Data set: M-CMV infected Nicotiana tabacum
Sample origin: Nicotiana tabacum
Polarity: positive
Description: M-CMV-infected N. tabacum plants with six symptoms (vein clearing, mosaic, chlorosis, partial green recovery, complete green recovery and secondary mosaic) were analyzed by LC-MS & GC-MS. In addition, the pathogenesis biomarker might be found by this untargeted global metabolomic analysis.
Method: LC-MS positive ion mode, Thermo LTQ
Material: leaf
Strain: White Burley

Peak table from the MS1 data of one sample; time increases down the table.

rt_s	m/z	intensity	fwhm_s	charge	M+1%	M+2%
185	158.1	1.8e4	3	-	-	-
185	258.2	1.7e4	4	-	-	-
186	540.1	1.4e4	2	1	36	-
186	545.4	1.0e4	1	-	-	-
186	360.4	1.0e4	4	-	-	-
186	282.3	1.2e4	4	-	-	-
187	437.3	3.5e4	2	-	-	-
188	266.2	2.3e4	2	-	-	-
188	86.2	1.6e4	34	-	-	-
188	430.1	1.3e4	2	-	-	-
188	346.2	4.1e4	2	-	-	-
188	347.3	3.0e4	2	-	-	-
188	418.1	2.0e4	1	1	29	-
188	348.3	1.3e4	3	-	-	-
188	519.2	1.7e4	4	-	-	-
188	368.1	1.4e4	5	-	-	-
189	249.2	1.2e4	7	-	-	-
189	324.3	1.9e4	3	-	-	-
189	345.3	1.5e4	3	-	-	-
189	271.2	1.4e4	4	-	-	-
190	559.4	4.4e4	4	1	29	16
190	356.0	4.2e4	2	1	23	12
190	437.5	3.3e4	2	1	26	-
190	115.2	2.2e4	10	-	-	-
190	323.3	2.0e4	2	-	-	-
190	340.2	1.9e4	2	-	-	-
190	361.3	1.5e4	2	-	-	-
190	390.3	1.5e4	4	-	-	-
190	395.3	1.4e4	6	-	-	-
190	339.2	1.2e4	2	-	-	-
190	260.2	1.1e4	3	-	-	-
190	481.4	1.0e4	4	-	-	-
190	431.5	2.3e4	2	-	-	-
190	316.3	1.4e4	4	-	-	-
190	438.3	1.3e4	5	-	-	-
191	371.4	2.3e4	2	1	40	-
191	303.5	2.0e4	10	-	-	-
191	355.5	1.5e4	3	-	-	-
191	366.3	1.4e4	7	-	-	-
191	354.3	1.4e4	2	-	-	-
191	250.2	1.3e4	3	-	-	-
191	315.3	1.2e4	2	-	-	-
191	400.2	3.4e4	2	1	32	-
191	92.2	1.4e4	7	-	-	-
191	162.2	1.3e4	3	-	-	-
192	299.3	1.9e4	3	-	-	-
192	405.5	1.6e4	3	-	-	-
192	533.4	1.4e4	2	-	-	-
192	374.2	1.3e4	5	-	-	-
192	344.4	1.3e4	2	-	-	-
192	576.1	1.2e4	2	-	-	-
192	272.2	2.1e4	2	-	-	-
192	338.3	1.2e4	4	-	-	-
192	688.3	3.9e4	2	1	45	20
192	517.0	2.9e4	4	1	37	-
192	347.4	2.4e4	2	-	-	-
192	496.6	1.3e4	2	-	-	-
192	508.5	1.2e4	1	-	-	-
192	710.6	1.0e4	3	-	-	-
193	999.7	2.6e4	4	-	-	-
193	337.2	1.3e4	2	-	-	-
193	578.2	1.1e4	3	-	-	-
193	687.8	1.1e4	5	-	-	-
193	449.9	5.0e4	3	-	-	-
193	348.2	3.2e4	2	-	-	-
193	278.4	2.9e4	5	-	-	-
193	538.2	2.6e4	2	1	53	-
193	255.2	1.8e4	3	-	-	-
193	370.1	1.5e4	3	-	-	-
193	511.6	1.3e4	4	1	50	-
193	248.1	1.2e4	4	-	-	-
194	434.3	2.9e4	2	1	31	-
194	449.4	2.7e4	2	-	-	-
194	138.1	2.0e4	30	-	-	-
194	726.6	1.7e4	2	-	-	-
194	517.5	1.4e4	7	-	-	-
194	439.3	1.3e4	6	-	-	-
194	545.4	1.2e4	2	-	-	-
194	542.3	1.1e4	6	-	-	-
194	292.2	1.1e4	9	-	-	-
194	541.2	1.4e4	2	-	-	-
194	290.2	1.1e4	3	-	-	-
194	700.1	2.3e4	2	1	33	-
194	400.3	1.7e4	3	-	-	-
194	524.8	1.6e4	5	-	-	-
194	309.2	1.5e4	2	-	-	-
194	426.1	1.4e4	2	-	-	-
194	509.4	1.3e4	5	1	52	-
195	508.8	2.0e4	2	-	-	-
195	397.1	1.9e4	1	-	-	-
195	468.2	1.7e4	2	-	-	-
195	525.6	1.2e4	4	-	-	-
195	466.2	1.2e4	3	-	-	-
195	469.2	1.1e4	3	-	-	-
195	296.3	3.5e4	2	-	-	-
195	295.3	3.0e4	2	-	-	-
195	500.5	2.1e4	2	-	-	-
195	807.5	1.7e4	2	1	46	-
195	297.3	1.6e4	3	-	-	-
195	325.3	1.4e4	2	-	-	-
